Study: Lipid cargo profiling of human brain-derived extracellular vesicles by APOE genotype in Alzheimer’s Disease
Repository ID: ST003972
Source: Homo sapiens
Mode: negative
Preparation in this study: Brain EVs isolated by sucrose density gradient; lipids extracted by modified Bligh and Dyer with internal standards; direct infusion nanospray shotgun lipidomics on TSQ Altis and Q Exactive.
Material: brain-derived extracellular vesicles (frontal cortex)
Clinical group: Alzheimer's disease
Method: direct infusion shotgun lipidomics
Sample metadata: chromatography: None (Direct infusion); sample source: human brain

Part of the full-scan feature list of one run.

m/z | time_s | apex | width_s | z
846.504 | 152 | 6.3e4 | 12 | -
804.939 | 152 | 6.2e4 | 5 | -
795.519 | 152 | 5.8e4 | 6 | -
631.544 | 153 | 1.8e5 | 7 | -
654.560 | 153 | 1.7e5 | 8 | -
696.607 | 153 | 1.7e5 | 8 | -
655.508 | 153 | 1.7e5 | 9 | -
657.579 | 153 | 1.7e5 | 9 | -
933.536 | 153 | 1.6e5 | 9 | -
701.532 | 153 | 1.6e5 | 15 | -
592.949 | 153 | 1.5e5 | 4 | -
914.585 | 153 | 1.5e5 | 8 | -
827.520 | 153 | 1.5e5 | 3 | -
745.559 | 153 | 1.5e5 | 6 | -
603.476 | 153 | 1.5e5 | 8 | -
626.529 | 153 | 1.4e5 | 8 | -
808.527 | 153 | 1.4e5 | 9 | -
809.517 | 153 | 1.4e5 | 9 | -
725.939 | 153 | 1.3e5 | 7 | -
640.347 | 153 | 1.2e5 | 9 | -
741.505 | 153 | 1.2e5 | 8 | -
911.566 | 153 | 1.2e5 | 8 | -
818.583 | 153 | 1.2e5 | 9 | -
631.508 | 153 | 1.1e5 | 9 | -
745.503 | 153 | 1.1e5 | 8 | -
658.572 | 153 | 1.1e5 | 12 | -
604.516 | 153 | 1.1e5 | 8 | -
617.947 | 153 | 1.0e5 | 5 | -
892.534 | 153 | 1.0e5 | 4 | 1
901.546 | 153 | 1.0e5 | 6 | -
762.507 | 153 | 9.9e4 | 9 | -
772.551 | 153 | 9.7e4 | 9 | -
736.487 | 153 | 9.6e4 | 9 | -
771.518 | 153 | 9.5e4 | 5 | -
842.628 | 153 | 9.4e4 | 9 | 1
754.538 | 153 | 9.2e4 | 6 | -
832.645 | 153 | 9.1e4 | 8 | -
830.549 | 153 | 9.0e4 | 12 | -
757.503 | 153 | 8.3e4 | 10 | -
558.406 | 153 | 8.1e4 | 14 | -
779.520 | 153 | 7.8e4 | 6 | -
648.392 | 153 | 7.7e4 | 8 | -
823.531 | 153 | 7.6e4 | 8 | -
908.945 | 153 | 7.5e4 | 9 | -
804.955 | 153 | 7.2e4 | 4 | -
876.652 | 153 | 7.2e4 | 15 | -
986.937 | 153 | 6.9e4 | 17 | -
684.946 | 153 | 6.4e4 | 3 | -
764.538 | 153 | 6.3e4 | 11 | -
812.581 | 153 | 5.9e4 | 7 | -
865.503 | 153 | 5.8e4 | 15 | -
742.333 | 153 | 5.7e4 | 5 | -
677.492 | 153 | 5.7e4 | 12 | -
871.535 | 153 | 5.5e4 | 5 | -
564.330 | 153 | 5.4e4 | 3 | -
738.503 | 153 | 1.7e5 | 9 | 1
917.541 | 153 | 1.0e5 | 12 | -
725.477 | 153 | 9.6e4 | 12 | -
875.613 | 153 | 7.9e4 | 12 | -
596.357 | 153 | 7.2e4 | 9 | -
882.514 | 153 | 7.2e4 | 14 | -
723.517 | 153 | 6.5e4 | 7 | -
820.934 | 153 | 6.3e4 | 6 | -
965.561 | 153 | 6.2e4 | 14 | -
880.498 | 153 | 5.9e4 | 8 | -
558.284 | 153 | 5.7e4 | 12 | -
660.955 | 153 | 5.3e4 | 20 | -
845.567 | 154 | 1.7e5 | 10 | -
780.517 | 154 | 1.1e5 | 9 | -
808.511 | 154 | 7.8e4 | 13 | -
751.529 | 154 | 7.7e4 | 5 | -
774.965 | 154 | 6.8e4 | 6 | -
936.843 | 154 | 6.4e4 | 6 | -
858.947 | 154 | 6.0e4 | 14 | -
782.548 | 154 | 5.0e4 | 3 | -
590.952 | 156 | 4.5e4 | 6 | -
920.925 | 157 | 6.8e4 | 9 | -
812.509 | 157 | 5.7e4 | 7 | -
937.941 | 157 | 5.4e4 | 5 | -
682.574 | 157 | 4.1e4 | 5 | -
565.439 | 158 | 1.0e5 | 2 | -
649.401 | 158 | 1.0e5 | 5 | -
746.513 | 158 | 8.2e4 | 13 | -
800.506 | 158 | 7.5e4 | 3 | -
728.513 | 158 | 6.6e4 | 4 | -
744.954 | 158 | 6.5e4 | 15 | -
614.528 | 158 | 6.1e4 | 16 | -
599.529 | 158 | 5.6e4 | 7 | -
925.925 | 160 | 6.7e4 | 3 | -
820.933 | 160 | 6.2e4 | 6 | -
551.956 | 160 | 6.2e4 | 4 | -
767.938 | 160 | 6.0e4 | 4 | -
768.958 | 162 | 3.7e4 | 4 | -
759.519 | 163 | 1.5e5 | 6 | -
674.485 | 163 | 1.1e5 | 6 | -
681.504 | 163 | 1.1e5 | 5 | -
715.004 | 163 | 1.1e5 | 5 | -
856.538 | 163 | 1.1e5 | 5 | 1
836.620 | 163 | 9.5e4 | 6 | 1
723.497 | 163 | 8.6e4 | 4 | -
935.670 | 163 | 8.2e4 | 10 | -
823.531 | 163 | 7.8e4 | 15 | -
823.565 | 163 | 7.7e4 | 3 | -
889.579 | 163 | 6.9e4 | 5 | -
703.520 | 163 | 6.2e4 | 10 | -
902.935 | 163 | 4.8e4 | 8 | -
974.935 | 163 | 4.5e4 | 6 | -
659.551 | 164 | 1.7e5 | 6 | 1
631.488 | 164 | 1.5e5 | 5 | -
626.528 | 164 | 1.5e5 | 5 | -
914.640 | 164 | 1.3e5 | 5 | 1
803.564 | 164 | 1.3e5 | 4 | -
792.555 | 164 | 1.2e5 | 4 | -
917.541 | 164 | 1.2e5 | 4 | -
601.498 | 164 | 1.1e5 | 4 | -
643.555 | 164 | 1.1e5 | 4 | -
752.501 | 164 | 1.1e5 | 4 | -
934.943 | 164 | 1.1e5 | 6 | -
754.517 | 164 | 1.1e5 | 6 | -
836.579 | 164 | 1.1e5 | 6 | -
681.579 | 164 | 1.1e5 | 6 | -
742.497 | 164 | 1.1e5 | 4 | -
740.538 | 164 | 1.1e5 | 5 | -
818.531 | 164 | 1.0e5 | 4 | -
675.941 | 164 | 1.0e5 | 12 | -
958.921 | 164 | 1.0e5 | 12 | -
930.635 | 164 | 1.0e5 | 6 | -
830.521 | 164 | 9.9e4 | 7 | -
784.505 | 164 | 9.7e4 | 5 | -
843.595 | 164 | 9.3e4 | 4 | -
825.932 | 164 | 9.3e4 | 7 | -
765.526 | 164 | 8.9e4 | 5 | -
803.522 | 164 | 8.8e4 | 5 | -
627.476 | 164 | 8.7e4 | 7 | -
762.506 | 164 | 8.4e4 | 3 | -
585.435 | 164 | 8.4e4 | 4 | -
597.429 | 164 | 7.4e4 | 4 | -
567.950 | 164 | 7.2e4 | 7 | -
630.207 | 164 | 6.7e4 | 17 | -
899.530 | 164 | 6.6e4 | 9 | -
819.615 | 164 | 6.2e4 | 6 | -
937.943 | 164 | 6.1e4 | 4 | -
774.965 | 164 | 6.0e4 | 3 | -
687.607 | 164 | 5.9e4 | 5 | -
720.940 | 164 | 5.4e4 | 14 | -
800.545 | 164 | 1.8e5 | 5 | -
728.562 | 164 | 1.6e5 | 4 | 1
861.662 | 164 | 1.3e5 | 5 | -
739.004 | 164 | 1.3e5 | 5 | -
798.565 | 164 | 1.3e5 | 4 | 1
818.550 | 164 | 1.3e5 | 4 | 1
737.996 | 164 | 1.3e5 | 5 | -
792.938 | 164 | 1.2e5 | 6 | -
721.503 | 164 | 1.2e5 | 4 | -
900.624 | 164 | 1.2e5 | 5 | 1
743.543 | 164 | 1.1e5 | 5 | -
710.623 | 164 | 1.1e5 | 4 | -
874.609 | 164 | 1.1e5 | 5 | -
901.546 | 164 | 1.0e5 | 4 | -
575.482 | 164 | 1.0e5 | 6 | -
659.520 | 164 | 9.1e4 | 6 | -
771.518 | 164 | 8.8e4 | 4 | -
821.536 | 164 | 8.7e4 | 5 | -
759.941 | 164 | 8.5e4 | 5 | -
949.530 | 164 | 8.3e4 | 4 | -
588.956 | 164 | 7.0e4 | 12 | -
704.945 | 164 | 6.9e4 | 6 | -
845.630 | 164 | 6.7e4 | 5 | -
808.510 | 164 | 6.5e4 | 12 | -
636.352 | 164 | 6.4e4 | 8 | -
850.524 | 164 | 6.3e4 | 4 | -
601.460 | 164 | 5.8e4 | 5 | -
724.529 | 164 | 5.4e4 | 5 | -
780.533 | 165 | 1.8e5 | 6 | 1
840.576 | 165 | 1.7e5 | 5 | -
852.506 | 165 | 1.7e5 | 5 | 1
809.517 | 165 | 1.6e5 | 4 | -
833.519 | 165 | 1.6e5 | 4 | -
642.946 | 165 | 1.6e5 | 15 | -
723.479 | 165 | 1.4e5 | 5 | -
847.553 | 165 | 1.3e5 | 4 | -
850.636 | 165 | 1.3e5 | 5 | -
818.582 | 165 | 1.3e5 | 5 | -
708.438 | 165 | 1.2e5 | 5 | -
852.576 | 165 | 1.2e5 | 6 | 1
717.527 | 165 | 1.2e5 | 5 | -
745.504 | 165 | 1.2e5 | 4 | -
867.596 | 165 | 1.1e5 | 5 | -
780.569 | 165 | 1.1e5 | 4 | -
619.416 | 165 | 1.1e5 | 7 | -
626.952 | 165 | 1.0e5 | 3 | -
810.565 | 165 | 1.0e5 | 3 | -
772.551 | 165 | 9.9e4 | 5 | -
686.270 | 165 | 9.7e4 | 5 | 3
826.491 | 165 | 9.6e4 | 5 | -
576.954 | 165 | 9.5e4 | 7 | -
684.945 | 165 | 9.4e4 | 3 | -
804.539 | 165 | 9.3e4 | 5 | -
772.536 | 165 | 9.3e4 | 4 | -
694.475 | 165 | 9.2e4 | 32 | -
